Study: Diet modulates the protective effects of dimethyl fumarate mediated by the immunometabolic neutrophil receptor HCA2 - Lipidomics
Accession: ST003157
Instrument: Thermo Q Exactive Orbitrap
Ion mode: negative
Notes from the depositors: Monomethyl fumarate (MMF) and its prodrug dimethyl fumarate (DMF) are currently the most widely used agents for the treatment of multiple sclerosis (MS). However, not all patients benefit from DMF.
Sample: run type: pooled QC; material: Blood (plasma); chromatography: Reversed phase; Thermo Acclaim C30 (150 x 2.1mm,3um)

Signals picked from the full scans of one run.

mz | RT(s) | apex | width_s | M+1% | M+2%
696.542 | 450 | 9.4e4 | 8 | - | -
782.492 | 450 | 8.3e4 | 17 | - | -
920.460 | 450 | 7.1e4 | 12 | - | -
1505.061 | 450 | 5.5e4 | 10 | - | -
1174.436 | 450 | 5.3e4 | 12 | - | -
791.518 | 450 | 4.7e4 | 10 | - | -
1608.797 | 450 | 4.7e4 | 8 | - | -
1708.024 | 450 | 4.3e4 | 10 | - | -
710.477 | 453 | 1.0e5 | 8 | - | -
782.638 | 453 | 4.5e4 | 8 | - | -
632.493 | 455 | 3.4e5 | 12 | 39 | -
916.532 | 455 | 1.5e5 | 14 | - | -
1372.796 | 455 | 1.3e5 | 12 | 103 | -
789.526 | 455 | 6.4e4 | 13 | - | -
745.503 | 455 | 5.5e4 | 16 | - | -
765.576 | 456 | 5.2e5 | 13 | 48 | 14
1072.494 | 456 | 3.5e5 | 18 | 70 | 33
907.534 | 456 | 2.3e5 | 9 | - | -
1140.481 | 456 | 2.2e5 | 18 | 71 | -
705.555 | 456 | 1.6e5 | 13 | 38 | -
1339.733 | 456 | 1.5e5 | 9 | - | -
781.488 | 456 | 1.4e5 | 18 | - | -
1082.450 | 456 | 1.3e5 | 18 | 64 | -
844.570 | 456 | 1.3e5 | 21 | 49 | -
1208.470 | 456 | 1.2e5 | 21 | 81 | -
795.519 | 456 | 9.8e4 | 14 | - | -
833.563 | 456 | 8.9e4 | 9 | - | -
1225.740 | 456 | 8.3e4 | 9 | - | -
994.477 | 456 | 8.2e4 | 9 | 95 | -
1717.069 | 456 | 8.1e4 | 13 | - | -
1531.075 | 456 | 8.0e4 | 9 | - | -
1784.055 | 456 | 7.9e4 | 16 | 103 | -
1150.437 | 456 | 7.6e4 | 13 | 62 | -
1599.065 | 456 | 7.5e4 | 9 | - | -
1062.464 | 456 | 7.4e4 | 9 | 75 | -
1666.059 | 456 | 7.0e4 | 13 | - | -
614.482 | 456 | 6.3e4 | 13 | - | -
928.493 | 456 | 6.0e4 | 9 | - | -
1734.040 | 456 | 5.9e4 | 9 | 103 | -
1131.454 | 456 | 5.1e4 | 9 | - | -
